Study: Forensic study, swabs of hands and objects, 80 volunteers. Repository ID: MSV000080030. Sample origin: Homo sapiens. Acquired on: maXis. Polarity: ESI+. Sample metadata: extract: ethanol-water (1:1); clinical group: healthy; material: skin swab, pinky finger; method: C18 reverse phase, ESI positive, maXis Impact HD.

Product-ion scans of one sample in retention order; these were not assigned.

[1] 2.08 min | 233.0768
<peaks>
217.1070 ... 100
211.0861 ... 99
125.0574 ... 80
193.0895 ... 79
205.1159 ... 78
179.0060 ... 74
125.1041 ... 71
180.0581 ... 70
82.0272 ... 66
161.0568 ... 64
129.0525 ... 63
186.1072 ... 54
126.9586 ... 51
193.0398 ... 50
192.0633 ... 47
210.9534 ... 42
201.0818 ... 41
218.1129 ... 39
</peaks>

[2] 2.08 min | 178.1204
<peaks>
150.0130 ... 100
178.1209 ... 83
88.0443 ... 59
174.0906 ... 59
115.0896 ... 56
136.0728 ... 50
143.0551 ... 50
141.0908 ... 49
150.0600 ... 46
169.0368 ... 45
137.0820 ... 42
160.0014 ... 39
117.0879 ... 33
141.9516 ... 33
149.0609 ... 31
133.0072 ... 30
143.1003 ... 17
120.9590 ... 16
</peaks>

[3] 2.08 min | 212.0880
<peaks>
153.0923 ... 100
155.1010 ... 87
200.0542 ... 84
149.0570 ... 83
176.0502 ... 81
210.0910 ... 71
195.1095 ... 70
135.0814 ... 69
105.0320 ... 68
123.0493 ... 68
113.0958 ... 64
116.9611 ... 64
169.0162 ... 61
123.1110 ... 60
165.0827 ... 58
193.1282 ... 58
191.0316 ... 57
146.9954 ... 56
</peaks>

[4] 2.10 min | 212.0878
<peaks>
176.1082 ... 100
123.0410 ... 98
125.9860 ... 94
195.0981 ... 87
171.0770 ... 84
154.0899 ... 82
105.0417 ... 78
195.0780 ... 78
169.1274 ... 76
194.1268 ... 75
107.0524 ... 73
143.1075 ... 70
194.1601 ... 69
114.0874 ... 67
169.9427 ... 66
106.0326 ... 65
177.1333 ... 65
133.0301 ... 64
</peaks>

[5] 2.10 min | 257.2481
<peaks>
213.0664 ... 100
257.2470 ... 64
139.0793 ... 59
95.0830 ... 53
197.0738 ... 53
235.0524 ... 53
236.0744 ... 48
226.0818 ... 47
231.9903 ... 47
138.0894 ... 46
233.0634 ... 46
195.0724 ... 45
179.1870 ... 44
141.0932 ... 43
221.1207 ... 43
203.0174 ... 43
105.0320 ... 40
111.0399 ... 38
</peaks>

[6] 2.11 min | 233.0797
<peaks>
217.1018 ... 100
212.1244 ... 60
215.1403 ... 58
151.9336 ... 46
142.1175 ... 43
185.0592 ... 40
158.9997 ... 39
173.1059 ... 39
194.9892 ... 37
197.1213 ... 34
173.0797 ... 34
168.1000 ... 33
215.0891 ... 30
189.0421 ... 28
225.0846 ... 25
95.0519 ... 22
215.9780 ... 7
</peaks>

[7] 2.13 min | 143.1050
<peaks>
84.9642 ... 100
104.0157 ... 99
102.9682 ... 63
126.9563 ... 49
138.9877 ... 37
</peaks>

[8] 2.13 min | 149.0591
<peaks>
138.0420 ... 100
96.0331 ... 92
105.0360 ... 92
131.9660 ... 84
130.0072 ... 78
127.0078 ... 77
131.0405 ... 75
132.0084 ... 70
121.0311 ... 60
128.0135 ... 51
149.0621 ... 51
106.0244 ... 47
</peaks>

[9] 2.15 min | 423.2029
<peaks>
223.0916 ... 100
291.0882 ... 45
292.0796 ... 28
139.0357 ... 28
235.0949 ... 18
264.0533 ... 17
281.0744 ... 17
84.0433 ... 16
221.0803 ... 15
226.1146 ... 15
225.1151 ... 15
163.0355 ... 15
142.0464 ... 15
211.0688 ... 15
161.0491 ... 14
379.9520 ... 14
142.0772 ... 13
194.0575 ... 13
</peaks>

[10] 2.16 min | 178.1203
<peaks>
178.1223 ... 100
175.0466 ... 43
176.0317 ... 43
159.9737 ... 42
161.0743 ... 41
148.9565 ... 39
97.9694 ... 39
166.0597 ... 38
119.0492 ... 32
136.0737 ... 31
169.9167 ... 29
151.0943 ... 15
88.0126 ... 14
150.0235 ... 12
</peaks>

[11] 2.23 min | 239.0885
<peaks>
239.0879 ... 100
217.0953 ... 45
167.1040 ... 40
161.1349 ... 39
85.0669 ... 36
192.1211 ... 35
204.1152 ... 35
206.1287 ... 35
229.0775 ... 35
121.0442 ... 34
170.0903 ... 34
183.0957 ... 34
85.0962 ... 33
121.0858 ... 33
183.0768 ... 32
207.1365 ... 32
179.0911 ... 31
139.0745 ... 30
</peaks>

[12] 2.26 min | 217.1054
<peaks>
217.1049 ... 100
111.0463 ... 33
182.1154 ... 32
147.0341 ... 31
123.1046 ... 27
171.1136 ... 26
188.0815 ... 26
123.0825 ... 25
174.0122 ... 25
165.1084 ... 21
173.0746 ... 21
199.1426 ... 21
199.0155 ... 21
128.9849 ... 20
139.0723 ... 18
175.0232 ... 18
196.0317 ... 18
96.0605 ... 17
</peaks>

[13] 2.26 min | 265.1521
<peaks>
166.0853 ... 100
261.0628 ... 78
163.0611 ... 74
189.0396 ... 73
146.0836 ... 70
225.1236 ... 69
138.9622 ... 66
165.0905 ... 65
172.1344 ... 65
201.0397 ... 65
216.0132 ... 64
151.0334 ... 62
223.0643 ... 62
248.1243 ... 62
106.0450 ... 61
122.0767 ... 61
120.0818 ... 59
187.1067 ... 59
</peaks>

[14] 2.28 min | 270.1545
<peaks>
197.1012 ... 100
195.1113 ... 17
198.0965 ... 16
253.1056 ... 16
204.0781 ... 15
181.0919 ... 15
253.1721 ... 14
169.1059 ... 14
259.0254 ... 14
247.9737 ... 14
193.1862 ... 14
231.0979 ... 13
154.1148 ... 13
237.1048 ... 13
262.0963 ... 13
247.2386 ... 12
95.0888 ... 12
199.1050 ... 12
</peaks>

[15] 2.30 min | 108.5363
<peaks>
98.5118 ... 100
86.5030 ... 32
97.5154 ... 28
98.0127 ... 22
86.9992 ... 22
100.7254 ... 8
</peaks>

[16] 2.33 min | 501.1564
<peaks>
501.1552 ... 100
416.1202 ... 14
381.1151 ... 14
436.2025 ... 14
183.1520 ... 13
185.0769 ... 13
241.1098 ... 13
316.0996 ... 12
357.1484 ... 12
258.1205 ... 12
229.2700 ... 12
281.1259 ... 12
485.1977 ... 11
269.0642 ... 11
363.1163 ... 11
140.0748 ... 10
195.0278 ... 10
221.0524 ... 10
</peaks>

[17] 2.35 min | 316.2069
<peaks>
316.2111 ... 100
123.1187 ... 50
149.0589 ... 49
194.0554 ... 25
197.0750 ... 24
124.1231 ... 23
102.0914 ... 21
173.0533 ... 19
219.0530 ... 19
185.0724 ... 17
236.0954 ... 17
250.0374 ... 17
263.0894 ... 17
241.0950 ... 16
150.0598 ... 16
158.1108 ... 16
103.0730 ... 15
299.1114 ... 15
</peaks>

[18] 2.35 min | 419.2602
<peaks>
210.1333 ... 100
193.1320 ... 18
211.1405 ... 14
105.9587 ... 12
165.1079 ... 11
149.0242 ... 11
277.9799 ... 10
212.1587 ... 10
198.1185 ... 10
298.0808 ... 10
164.0926 ... 9
338.1359 ... 9
257.1281 ... 9
382.0157 ... 9
417.2643 ... 9
321.1487 ... 9
173.0977 ... 9
265.1038 ... 8
</peaks>

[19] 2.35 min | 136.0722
<peaks>
136.0745 ... 100
134.0590 ... 63
89.0599 ... 54
79.0038 ... 46
123.0689 ... 41
131.9750 ... 41
95.0460 ... 37
124.0412 ... 16
</peaks>

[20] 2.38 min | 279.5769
<peaks>
268.0699 ... 100
165.1310 ... 73
149.0631 ... 69
100.0840 ... 66
184.0679 ... 66
199.0487 ... 60
185.0865 ... 59
127.0459 ... 58
172.0767 ... 58
188.0265 ... 56
247.1665 ... 56
232.0567 ... 55
185.0265 ... 55
185.0720 ... 55
207.1478 ... 55
110.9686 ... 54
219.0425 ... 53
236.9577 ... 53
</peaks>

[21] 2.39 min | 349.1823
<peaks>
349.1818 ... 100
186.0827 ... 42
185.0780 ... 40
121.9974 ... 21
116.0748 ... 20
182.0829 ... 20
187.1082 ... 18
262.0317 ... 16
301.0987 ... 16
153.0586 ... 15
256.1347 ... 15
273.0932 ... 15
171.1003 ... 15
125.0596 ... 15
137.8511 ... 14
195.0167 ... 14
229.0775 ... 14
120.0816 ... 14
</peaks>

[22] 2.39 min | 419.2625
<peaks>
210.1324 ... 100
193.1275 ... 29
221.0798 ... 14
345.0728 ... 14
112.0896 ... 14
159.0723 ... 14
177.1040 ... 13
286.1696 ... 13
402.1881 ... 13
193.0535 ... 13
110.0762 ... 12
211.1727 ... 12
189.1185 ... 12
366.0962 ... 12
381.1851 ... 12
401.2159 ... 12
151.0942 ... 12
89.9741 ... 11
</peaks>

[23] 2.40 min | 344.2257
<peaks>
185.0809 ... 100
327.2003 ... 93
153.0535 ... 66
328.2032 ... 47
246.1529 ... 32
214.1157 ... 31
190.0327 ... 29
114.0873 ... 29
136.0598 ... 29
200.1047 ... 29
211.1063 ... 29
265.1656 ... 29
283.1498 ... 28
249.0861 ... 27
275.0843 ... 27
154.0661 ... 27
281.0710 ... 27
300.0510 ... 27
</peaks>

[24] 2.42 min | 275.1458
<peaks>
275.1426 ... 100
258.1080 ... 20
173.0274 ... 20
259.1438 ... 20
239.1294 ... 19
101.0629 ... 18
216.1678 ... 18
147.1666 ... 17
211.0169 ... 17
161.0441 ... 17
177.0169 ... 16
173.0823 ... 16
244.0886 ... 16
246.1084 ... 15
207.0164 ... 15
107.0894 ... 15
219.0445 ... 15
221.1148 ... 15
</peaks>

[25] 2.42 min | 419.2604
<peaks>
210.1360 ... 100
193.1284 ... 27
211.1433 ... 15
254.0648 ... 12
145.0114 ... 12
278.1063 ... 12
210.1684 ... 11
245.1395 ... 11
255.0480 ... 10
173.1241 ... 10
201.0846 ... 10
194.1361 ... 10
212.1373 ... 10
87.9548 ... 9
417.1513 ... 9
203.0457 ... 9
197.1352 ... 9
354.0374 ... 9
</peaks>

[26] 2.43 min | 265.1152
<peaks>
177.0698 ... 100
153.0677 ... 93
249.1479 ... 92
141.0507 ... 86
153.0850 ... 86
246.0741 ... 85
218.1393 ... 84
265.1123 ... 84
233.1240 ... 82
148.0892 ... 80
179.0034 ... 73
181.0571 ... 72
194.1489 ... 72
237.1844 ... 70
95.0829 ... 68
173.0038 ... 68
191.1031 ... 68
127.1065 ... 66
</peaks>

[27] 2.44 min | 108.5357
<peaks>
98.5155 ... 100
79.0217 ... 70
97.5136 ... 69
88.5075 ... 64
100.2532 ... 26
96.0117 ... 18
</peaks>

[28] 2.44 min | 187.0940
<peaks>
123.0808 ... 100
169.0881 ... 94
126.0888 ... 69
177.0751 ... 66
159.0724 ... 60
181.1187 ... 60
153.0860 ... 57
133.0347 ... 56
146.0402 ... 56
128.0135 ... 52
127.1311 ... 51
151.0797 ... 51
127.0863 ... 50
133.0737 ... 50
141.0938 ... 49
145.9585 ... 41
163.1193 ... 40
87.0252 ... 38
</peaks>

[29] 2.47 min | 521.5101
<peaks>
503.3107 ... 100
156.0753 ... 60
134.0499 ... 55
232.0748 ... 54
281.1176 ... 53
122.0742 ... 51
133.0873 ... 51
173.0167 ... 51
206.0677 ... 50
338.1105 ... 50
480.4758 ... 49
507.5091 ... 49
339.1018 ... 47
179.0644 ... 46
403.1413 ... 45
154.0579 ... 44
337.0902 ... 44
519.1918 ... 44
</peaks>

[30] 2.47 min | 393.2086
<peaks>
393.2117 ... 100
169.0625 ... 26
187.0764 ... 25
197.0429 ... 24
256.0710 ... 23
279.1578 ... 23
207.0820 ... 22
149.0215 ... 22
226.1234 ... 22
129.1224 ... 22
115.9977 ... 21
182.0802 ... 21
201.1351 ... 21
210.1317 ... 21
262.1314 ... 21
286.1326 ... 21
167.0447 ... 20
287.0917 ... 20
</peaks>

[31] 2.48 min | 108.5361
<peaks>
98.5122 ... 100
98.0126 ... 49
97.0252 ... 35
87.0900 ... 25
</peaks>

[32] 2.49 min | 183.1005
<peaks>
159.9680 ... 100
97.9671 ... 86
154.0578 ... 59
127.0189 ... 58
161.9736 ... 58
111.0335 ... 56
141.9775 ... 54
131.9674 ... 53
171.0690 ... 50
168.0585 ... 50
180.0152 ... 50
121.0594 ... 47
167.1012 ... 46
178.9792 ... 46
138.1382 ... 42
123.0756 ... 41
154.1269 ... 40
113.9599 ... 36
</peaks>

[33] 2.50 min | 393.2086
<peaks>
393.2086 ... 100
86.0983 ... 13
232.1173 ... 13
107.9096 ... 13
281.1543 ... 13
264.1395 ... 13
353.2111 ... 13
139.0369 ... 12
221.1264 ... 12
353.0840 ... 12
237.0343 ... 12
369.1873 ... 12
253.0748 ... 11
167.0357 ... 11
148.0891 ... 11
153.0529 ... 11
167.0705 ... 11
224.0656 ... 11
</peaks>

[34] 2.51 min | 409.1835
<peaks>
409.1833 ... 100
125.1063 ... 39
340.0947 ... 37
191.0672 ... 30
207.0792 ... 29
93.0738 ... 28
366.2255 ... 28
210.1257 ... 27
96.0526 ... 26
243.1421 ... 25
394.3530 ... 25
141.0766 ... 23
109.0650 ... 23
269.1164 ... 22
174.1299 ... 22
203.0427 ... 22
239.0770 ... 22
312.1467 ... 22
</peaks>

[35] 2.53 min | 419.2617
<peaks>
210.1338 ... 100
193.1310 ... 17
211.1369 ... 15
401.2202 ... 9
140.0656 ... 6
212.1285 ... 6
325.0834 ... 6
233.0876 ... 5
278.1129 ... 5
270.2461 ... 5
247.1605 ... 5
101.0589 ... 5
194.1326 ... 5
165.0980 ... 5
185.1052 ... 5
230.9619 ... 5
239.1078 ... 5
391.1386 ... 5
</peaks>

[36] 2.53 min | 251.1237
<peaks>
251.1238 ... 100
232.0841 ... 24
149.0997 ... 23
128.0270 ... 23
221.0408 ... 22
215.1213 ... 22
234.9974 ... 21
248.9106 ... 21
209.1153 ... 20
215.0674 ... 19
182.8914 ... 19
195.1474 ... 18
138.0847 ... 18
224.0717 ... 18
167.0680 ... 17
193.0453 ... 17
188.1385 ... 17
193.0836 ... 17
</peaks>

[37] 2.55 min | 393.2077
<peaks>
393.2117 ... 100
391.1676 ... 50
210.1304 ... 37
346.9592 ... 27
263.1305 ... 26
147.1112 ... 25
391.1419 ... 24
298.0644 ... 23
167.0296 ... 21
247.8205 ... 21
321.1317 ... 21
229.0597 ... 20
175.0968 ... 20
309.0466 ... 20
324.1023 ... 20
201.0340 ... 19
231.1101 ... 19
191.1114 ... 18
</peaks>

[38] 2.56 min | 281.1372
<peaks>
281.1345 ... 100
221.0853 ... 42
87.0938 ... 40
191.0647 ... 39
263.1441 ... 38
260.0985 ... 35
163.1524 ... 34
231.0769 ... 32
139.0418 ... 31
224.0688 ... 31
147.0485 ... 30
225.0847 ... 29
86.0986 ... 28
199.2005 ... 28
208.1048 ... 28
265.1484 ... 28
217.1072 ... 27
259.0192 ... 27
</peaks>

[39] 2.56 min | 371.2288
<peaks>
371.2313 ... 100
133.0916 ... 75
177.1136 ... 50
178.8838 ... 43
346.1081 ... 41
87.0456 ... 40
167.1067 ... 39
134.0824 ... 38
210.1401 ... 38
90.0685 ... 37
247.1325 ... 37
283.1917 ... 36
141.0768 ... 36
327.2028 ... 35
89.0639 ... 35
156.0781 ... 34
173.0968 ... 34
121.0728 ... 33
</peaks>

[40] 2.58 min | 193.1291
<peaks>
193.1307 ... 100
83.0530 ... 69
165.0893 ... 66
165.1132 ... 66
172.0898 ... 64
100.9889 ... 62
105.0683 ... 59
169.9574 ... 59
99.0921 ... 55
129.0389 ... 52
93.0412 ... 51
179.0645 ... 49
146.0665 ... 48
177.0802 ... 47
181.0490 ... 46
135.0484 ... 45
164.0925 ... 44
137.0913 ... 43
</peaks>

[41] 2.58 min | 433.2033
<peaks>
433.2048 ... 100
133.0832 ... 63
415.2629 ... 60
271.0767 ... 42
286.1294 ... 37
120.0903 ... 37
284.0919 ... 36
267.1569 ... 36
415.3167 ... 36
207.0621 ... 34
374.1542 ... 34
416.2644 ... 34
289.8063 ... 34
354.0747 ... 34
304.1072 ... 33
249.0673 ... 32
78.9774 ... 32
405.6720 ... 32
</peaks>

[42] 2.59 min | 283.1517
<peaks>
283.1498 ... 100
265.1411 ... 29
184.1084 ... 25
115.0896 ... 21
225.1143 ... 19
219.0062 ... 17
107.0852 ... 16
260.0693 ... 16
182.0803 ... 16
96.8648 ... 15
231.0600 ... 15
265.1104 ... 14
251.0760 ... 14
177.1570 ... 14
201.0845 ... 14
232.7962 ... 14
249.0767 ... 14
261.0609 ... 14
</peaks>

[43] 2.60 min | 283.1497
<peaks>
283.1520 ... 100
115.0854 ... 26
141.1025 ... 22
133.0895 ... 18
163.1089 ... 18
146.0568 ... 15
211.0946 ... 15
236.0955 ... 15
170.0591 ... 14
135.0506 ... 14
247.2321 ... 14
140.0442 ... 14
177.1621 ... 13
136.1223 ... 13
267.9859 ... 13
85.0301 ... 13
159.0020 ... 13
254.1690 ... 13
</peaks>

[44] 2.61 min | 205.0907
<peaks>
205.0896 ... 100
183.0757 ... 42
187.0917 ... 30
193.1114 ... 22
158.0084 ... 21
161.0603 ... 21
101.0088 ... 20
164.9675 ... 20
137.0283 ... 20
177.0457 ... 20
106.0632 ... 19
169.0211 ... 19
149.1092 ... 18
203.1106 ... 18
135.0760 ... 18
86.1040 ... 17
111.0795 ... 17
141.0870 ... 17
</peaks>

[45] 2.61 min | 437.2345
<peaks>
437.2299 ... 100
243.0800 ... 20
270.1347 ... 18
188.0892 ... 18
241.1962 ... 16
393.2127 ... 16
122.0874 ... 16
305.1027 ... 16
155.0661 ... 15
288.0828 ... 15
412.1920 ... 15
302.8776 ... 15
411.0264 ... 15
333.0777 ... 14
435.2363 ... 14
149.0097 ... 14
225.1051 ... 14
269.2924 ... 14
</peaks>

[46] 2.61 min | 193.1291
<peaks>
193.1280 ... 100
186.0690 ... 97
112.0875 ... 89
105.0644 ... 84
139.0767 ... 74
168.9812 ... 73
170.9702 ... 70
170.0487 ... 66
136.0690 ... 61
177.0140 ... 61
130.0615 ... 59
160.9278 ... 37
183.0067 ... 37
120.0794 ... 36
176.9373 ... 27
146.8362 ... 9
</peaks>

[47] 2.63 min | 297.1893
<peaks>
133.0861 ... 100
223.0579 ... 55
111.0167 ... 54
138.0985 ... 53
218.0950 ... 52
257.2513 ... 51
261.0382 ... 47
176.9691 ... 43
286.1460 ... 42
114.0979 ... 41
258.0854 ... 40
87.0455 ... 40
147.0907 ... 40
252.1543 ... 40
211.0715 ... 39
220.0103 ... 39
265.1590 ... 39
275.2534 ... 37
</peaks>

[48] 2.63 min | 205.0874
<peaks>
163.0633 ... 100
98.0618 ... 98
141.9846 ... 94
152.0486 ... 92
187.0887 ... 92
185.1009 ... 90
141.0860 ... 89
91.0520 ... 84
193.0479 ... 81
163.0278 ... 76
138.0448 ... 73
186.8997 ... 68
159.0020 ... 63
202.0637 ... 63
188.0674 ... 61
159.0747 ... 52
166.0519 ... 26
</peaks>

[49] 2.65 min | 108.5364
<peaks>
98.0146 ... 100
87.0009 ... 83
</peaks>

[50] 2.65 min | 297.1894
<peaks>
139.0439 ... 100
254.1817 ... 94
97.0683 ... 92
295.1222 ... 92
131.0108 ... 90
131.0449 ... 87
254.0771 ... 87
155.1008 ... 78
297.1935 ... 76
209.0949 ... 73
197.1293 ... 72
217.1360 ... 72
240.0891 ... 71
265.1136 ... 71
227.0509 ... 69
221.2179 ... 68
275.2743 ... 68
91.0577 ... 67
</peaks>

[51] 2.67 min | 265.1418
<peaks>
249.1088 ... 100
236.1018 ... 85
189.0892 ... 75
174.0512 ... 73
265.1404 ... 73
231.1212 ... 72
207.1422 ... 71
135.0715 ... 68
158.0660 ... 68
207.0907 ... 68
247.1010 ... 68
217.0835 ... 67
257.0774 ... 66
253.0892 ... 64
111.0482 ... 63
90.1061 ... 61
193.1336 ... 60
170.0929 ... 59
</peaks>

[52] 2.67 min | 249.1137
<peaks>
231.1198 ... 100
249.1163 ... 49
213.1129 ... 41
154.0333 ... 34
193.1226 ... 34
232.1264 ... 34
112.0812 ... 32
193.0673 ... 32
157.0811 ... 31
175.0992 ... 31
208.0358 ... 31
223.0491 ... 30
240.0616 ... 30
107.0429 ... 29
167.1109 ... 29
233.1543 ... 27
142.0677 ... 26
214.1086 ... 26
</peaks>

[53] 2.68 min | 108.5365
<peaks>
93.0547 ... 100
87.0084 ... 93
98.0107 ... 71
97.9517 ... 70
82.0146 ... 44
</peaks>

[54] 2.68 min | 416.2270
<peaks>
416.2285 ... 100
216.1193 ... 78
133.0862 ... 75
89.0625 ... 51
195.1278 ... 32
327.1988 ... 31
335.1164 ... 30
173.0796 ... 29
158.9996 ... 26
239.0524 ... 26
139.1190 ... 25
256.1433 ... 25
362.9007 ... 24
159.0948 ... 24
249.0798 ... 24
320.1666 ... 24
349.1152 ... 24
102.0585 ... 23
</peaks>

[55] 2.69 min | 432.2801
<peaks>
415.2506 ... 100
416.2588 ... 60
133.0865 ... 44
177.1040 ... 28
402.1561 ... 21
233.0570 ... 21
430.2620 ... 20
90.0589 ... 19
371.2348 ... 19
112.0707 ... 19
265.1752 ... 19
99.0466 ... 18
134.0407 ... 18
184.0005 ... 18
129.1021 ... 17
373.1319 ... 17
417.2822 ... 17
176.1239 ... 16
</peaks>

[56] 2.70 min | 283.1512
<peaks>
283.1524 ... 100
265.1440 ... 41
203.0810 ... 31
221.0702 ... 30
201.1323 ... 28
243.0770 ... 28
238.1557 ... 27
121.0335 ... 26
115.0878 ... 26
169.0677 ... 26
198.9337 ... 25
251.0847 ... 25
111.1131 ... 25
207.0981 ... 25
147.1255 ... 24
158.0659 ... 24
236.0558 ... 23
265.1946 ... 23
</peaks>

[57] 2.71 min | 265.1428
<peaks>
249.1106 ... 100
257.1219 ... 74
183.0256 ... 64
191.0644 ... 62
244.1257 ... 58
231.1261 ... 57
255.1049 ... 56
213.1068 ... 55
243.1669 ... 54
102.0946 ... 52
178.0709 ... 52
200.0962 ... 50
197.0429 ... 49
127.0772 ... 47
184.0544 ... 46
251.0602 ... 45
105.0685 ... 42
144.0625 ... 42
</peaks>

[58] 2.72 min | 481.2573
<peaks>
265.1410 ... 100
267.1540 ... 97
250.0654 ... 81
204.1241 ... 79
158.1171 ... 70
240.1442 ... 63
105.0398 ... 62
467.6852 ... 62
236.0707 ... 59
115.0365 ... 55
222.2300 ... 55
239.0926 ... 55
266.1533 ... 52
317.0541 ... 52
244.1066 ... 52
250.0874 ... 51
327.1288 ... 51
181.0452 ... 50
</peaks>

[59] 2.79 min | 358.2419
<peaks>
133.0821 ... 100
341.2103 ... 85
236.0784 ... 79
252.0944 ... 69
103.0770 ... 68
89.0619 ... 65
229.1317 ... 62
125.0596 ... 61
358.2445 ... 57
250.1130 ... 50
319.0667 ... 49
248.1177 ... 47
241.1048 ... 41
269.1087 ... 40
281.0678 ... 40
163.0127 ... 39
226.0937 ... 39
233.1058 ... 38
</peaks>

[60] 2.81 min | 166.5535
<peaks>
124.0435 ... 100
120.0759 ... 58
100.9909 ... 49
144.0505 ... 49
125.9886 ... 44
149.0510 ... 43
156.0455 ... 42
109.0607 ... 39
143.9941 ... 39
107.0893 ... 39
149.0959 ... 38
119.0859 ... 37
144.9968 ... 34
97.9909 ... 32
162.0064 ... 32
96.0525 ... 31
124.9884 ... 30
116.9652 ... 29
</peaks>

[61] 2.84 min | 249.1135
<peaks>
249.1172 ... 100
183.0754 ... 16
227.1073 ... 15
203.0911 ... 13
148.0506 ... 11
171.9283 ... 11
233.0700 ... 10
109.0651 ... 10
193.0730 ... 10
241.0793 ... 10
204.0803 ... 9
205.0932 ... 9
198.0672 ... 9
219.0770 ... 9
209.0809 ... 9
230.1169 ... 9
136.0135 ... 9
175.0757 ... 9
</peaks>

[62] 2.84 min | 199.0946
<peaks>
199.0936 ... 100
111.0450 ... 90
155.0714 ... 86
158.0561 ... 60
140.0703 ... 59
180.0635 ... 56
179.0540 ... 52
146.0210 ... 52
193.0366 ... 49
191.0811 ... 48
141.0224 ... 47
100.9371 ... 41
147.9538 ... 41
172.1447 ... 40
109.1041 ... 38
123.0736 ... 37
183.0958 ... 36
197.1241 ... 35
</peaks>

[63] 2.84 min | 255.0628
<peaks>
97.0273 ... 100
156.9908 ... 97
237.0896 ... 97
236.0683 ... 95
121.0771 ... 91
174.1038 ... 91
239.1202 ... 91
223.1621 ... 88
169.0343 ... 85
125.0908 ... 82
162.0877 ... 80
208.0818 ... 78
139.1121 ... 77
236.1272 ... 77
239.1510 ... 77
159.0799 ... 75
185.0106 ... 75
233.0755 ... 69
</peaks>

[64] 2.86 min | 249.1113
<peaks>
249.1134 ... 100
131.0891 ... 17
183.0768 ... 13
170.0632 ... 13
161.1096 ... 12
221.0969 ... 12
203.0750 ... 12
129.0651 ... 12
219.1038 ... 12
159.0737 ... 11
170.0929 ... 11
97.0977 ... 11
233.1603 ... 11
171.0795 ... 11
195.1584 ... 11
135.0992 ... 11
231.1099 ... 11
141.0837 ... 10
</peaks>

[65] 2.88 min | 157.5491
<peaks>
155.0462 ... 100
146.0424 ... 42
139.0743 ... 37
106.0385 ... 35
145.0183 ... 33
141.0889 ... 33
124.0501 ... 32
133.0502 ... 32
145.9966 ... 29
114.0957 ... 28
142.0272 ... 25
115.9997 ... 24
131.0858 ... 23
95.0828 ... 18
111.0439 ... 17
138.8798 ... 14
124.8394 ... 13
152.0093 ... 10
</peaks>

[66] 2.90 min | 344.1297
<peaks>
236.0800 ... 100
214.0708 ... 14
181.0492 ... 13
237.0815 ... 8
238.0708 ... 4
168.0540 ... 4
173.0804 ... 4
</peaks>

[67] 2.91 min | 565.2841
<peaks>
565.2774 ... 100
547.3331 ... 33
563.1606 ... 15
505.2274 ... 14
132.0847 ... 13
261.1379 ... 12
353.2027 ... 12
87.0511 ... 12
185.1726 ... 12
240.0954 ... 12
347.2402 ... 11
89.0581 ... 11
175.0939 ... 11
231.0955 ... 11
328.1045 ... 11
346.0928 ... 11
253.1497 ... 10
502.2381 ... 10
</peaks>

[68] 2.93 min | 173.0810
<peaks>
173.0786 ... 100
155.1035 ... 22
89.0288 ... 22
155.0702 ... 21
156.0706 ... 21
85.0633 ... 18
150.0168 ... 18
160.0417 ... 17
152.0415 ... 17
111.0462 ... 16
133.0508 ... 14
124.8819 ... 14
157.0331 ... 12
124.9841 ... 11
84.0506 ... 9
147.8692 ... 5
147.8088 ... 4
</peaks>

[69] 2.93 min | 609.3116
<peaks>
609.3115 ... 100
591.3642 ... 13
260.9936 ... 9
499.1827 ... 9
401.0372 ... 8
507.5585 ... 8
246.2738 ... 8
607.2421 ... 8
374.1160 ... 7
439.2100 ... 7
132.1329 ... 7
503.6742 ... 7
371.0655 ... 7
315.1641 ... 7
323.1466 ... 7
182.1931 ... 7
309.1433 ... 6
403.1099 ... 6
</peaks>

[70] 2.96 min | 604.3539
<peaks>
604.3502 ... 100
587.3298 ... 39
588.3270 ... 20
133.0873 ... 18
113.0579 ... 13
89.0580 ... 13
173.0782 ... 11
134.0907 ... 11
177.1086 ... 11
305.1589 ... 10
137.0606 ... 9
182.0525 ... 9
221.1741 ... 9
310.1135 ... 9
95.0481 ... 9
589.3329 ... 9
269.1527 ... 9
120.0818 ... 9
</peaks>

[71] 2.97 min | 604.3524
<peaks>
604.3539 ... 100
587.3214 ... 85
133.0846 ... 50
155.0671 ... 34
588.3352 ... 29
133.1058 ... 20
111.0417 ... 20
117.0643 ... 19
225.0786 ... 19
321.1422 ... 19
401.0889 ... 19
547.2601 ... 18
297.1660 ... 18
99.0491 ... 17
243.0711 ... 17
143.0599 ... 17
152.0401 ... 17
209.0739 ... 17
</peaks>

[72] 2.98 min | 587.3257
<peaks>
587.3248 ... 100
177.1121 ... 48
567.3447 ... 45
585.2892 ... 45
568.4816 ... 29
499.2848 ... 28
367.2308 ... 25
267.1675 ... 24
133.0823 ... 24
270.0992 ... 23
351.0254 ... 23
373.0747 ... 23
225.0756 ... 22
327.1836 ... 22
177.0592 ... 22
377.8936 ... 22
107.0524 ... 21
479.1483 ... 21
</peaks>

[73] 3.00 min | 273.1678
<peaks>
273.1643 ... 100
155.1015 ... 11
151.0369 ... 11
123.0802 ... 10
129.0864 ... 10
252.1073 ... 9
164.0754 ... 9
260.1080 ... 9
88.0481 ... 9
229.1138 ... 9
177.0883 ... 8
239.1694 ... 8
126.0688 ... 8
262.0545 ... 8
112.0897 ... 8
182.9963 ... 8
219.0269 ... 8
85.0358 ... 8
</peaks>

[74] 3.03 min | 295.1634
<peaks>
295.1644 ... 100
139.0508 ... 24
178.0500 ... 16
233.1485 ... 16
209.1098 ... 14
237.0928 ... 14
159.0575 ... 13
166.0902 ... 13
117.0687 ... 13
268.9995 ... 13
131.0471 ... 12
139.1104 ... 12
279.1402 ... 12
133.0623 ... 12
117.0923 ... 11
217.0867 ... 11
227.1533 ... 11
196.9930 ... 11
</peaks>
